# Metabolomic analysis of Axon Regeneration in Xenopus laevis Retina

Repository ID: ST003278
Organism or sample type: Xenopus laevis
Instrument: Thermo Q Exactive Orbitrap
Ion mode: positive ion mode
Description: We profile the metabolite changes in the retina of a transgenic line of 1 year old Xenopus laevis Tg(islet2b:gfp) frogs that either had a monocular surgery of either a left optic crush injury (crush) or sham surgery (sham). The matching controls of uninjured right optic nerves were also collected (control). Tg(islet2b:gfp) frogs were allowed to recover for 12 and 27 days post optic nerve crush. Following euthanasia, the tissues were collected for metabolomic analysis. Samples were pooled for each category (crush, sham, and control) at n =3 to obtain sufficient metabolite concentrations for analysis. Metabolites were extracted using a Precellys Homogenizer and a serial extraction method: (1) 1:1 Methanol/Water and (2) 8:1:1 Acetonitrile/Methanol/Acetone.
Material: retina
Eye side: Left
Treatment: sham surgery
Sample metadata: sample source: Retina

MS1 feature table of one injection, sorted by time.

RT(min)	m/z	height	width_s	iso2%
2.37	169.1694	7.3e5	5	-
2.37	425.2856	7.2e5	5	-
2.37	114.0662	7.2e5	4	-
2.37	410.3461	7.2e5	5	-
2.37	280.1899	7.1e5	6	-
2.37	380.3297	7.0e5	5	-
2.37	254.1893	7.0e5	7	-
2.37	250.2006	6.8e5	6	-
2.37	240.2677	6.6e5	5	-
2.45	79.9901	1.6e5	5	-
2.47	279.0923	2.0e6	4	-
2.47	146.1171	1.5e6	4	-
2.47	300.3250	1.2e6	4	-
2.47	88.1124	1.1e6	4	-
2.47	105.1105	9.2e5	4	-
2.47	167.1538	7.6e5	4	-
2.47	324.1500	7.5e5	4	-
2.47	87.0920	6.8e5	4	-
2.47	282.3146	6.5e5	4	-
2.47	205.0788	6.5e5	4	-
2.47	263.0880	5.5e5	4	-
2.47	298.3457	5.1e5	4	-
2.47	95.0606	4.7e5	4	-
2.47	217.1040	3.7e5	4	-
2.47	314.3042	3.2e5	4	-
2.47	414.3351	3.1e5	4	-
2.47	273.1663	3.1e5	4	-
2.47	81.0452	3.0e5	4	-
2.47	320.2882	2.9e5	4	-
2.47	132.1016	2.8e5	4	-
2.47	409.1819	2.6e5	4	-
2.47	587.2728	2.5e5	5	-
2.47	553.3116	2.5e5	4	-
2.47	597.3379	2.5e5	4	-
2.47	118.1226	2.4e5	4	-
2.47	212.1486	2.3e5	4	-
2.47	337.1452	2.3e5	4	-
2.47	69.0453	2.3e5	5	-
2.47	337.2453	2.2e5	4	-
2.47	366.2908	2.2e5	4	-
2.47	180.0584	2.1e5	4	-
2.47	342.3355	2.1e5	4	-
2.47	203.1748	2.1e5	4	-
2.47	103.0948	2.1e5	4	-
2.47	365.1560	2.0e5	4	-
2.47	155.1441	2.0e5	4	-
2.47	641.3639	2.0e5	5	-
2.47	631.2989	2.0e5	4	-
2.47	121.0161	2.0e5	4	-
2.47	354.4081	1.9e5	4	-
2.47	359.2213	1.9e5	5	-
2.47	271.2735	1.8e5	4	-
2.47	347.3126	1.8e5	4	-
2.47	340.3925	1.8e5	4	-
2.47	312.2886	1.8e5	4	-
2.47	319.2945	1.8e5	4	-
2.47	374.3404	1.8e5	4	-
2.47	368.3510	1.8e5	4	-
2.47	133.0757	1.8e5	4	-
2.47	321.1298	1.7e5	4	-
2.47	115.1229	1.7e5	4	-
2.47	675.3249	1.6e5	5	-
2.47	270.2783	1.6e5	4	-
2.47	353.1845	1.6e5	4	-
2.47	190.0857	1.6e5	5	-
2.47	685.3902	1.5e5	4	-
2.47	160.1327	1.4e5	4	-
2.47	543.2470	1.4e5	4	-
2.54	102.0914	7.7e5	6	-
2.59	87.0920	2.0e6	4	-
2.59	326.3768	1.9e6	4	-
2.59	263.0879	1.9e6	4	-
2.59	353.1439	1.9e6	4	-
2.59	305.1558	1.9e6	4	-
2.59	95.0606	1.9e6	4	-
2.59	261.1299	1.9e6	4	-
2.59	228.2678	1.8e6	4	-
2.59	414.3350	1.8e6	4	-
2.59	342.3354	1.8e6	4	-
2.59	220.2052	1.7e6	4	-
2.59	87.1001	1.7e6	4	-
2.59	298.3456	1.7e6	4	-
2.59	100.1122	1.7e6	4	-
2.59	388.2525	1.6e6	4	-
2.59	576.4084	1.6e6	4	-
2.59	532.3824	1.6e6	4	-
2.59	318.2780	1.5e6	4	-
2.59	217.1039	1.4e6	4	-
2.59	620.4346	1.4e6	4	-
2.59	125.1071	1.4e6	4	-
2.59	132.1016	1.4e6	4	-
2.59	365.1559	1.3e6	4	-
2.59	610.3694	1.3e6	4	27
2.59	432.2787	1.3e6	4	-
2.59	324.1498	1.3e6	4	-
2.59	205.0787	1.3e6	4	-
2.59	218.1896	1.3e6	4	-
2.59	488.3564	1.3e6	4	-
2.59	368.3508	1.3e6	4	-
2.59	314.3040	1.3e6	4	-
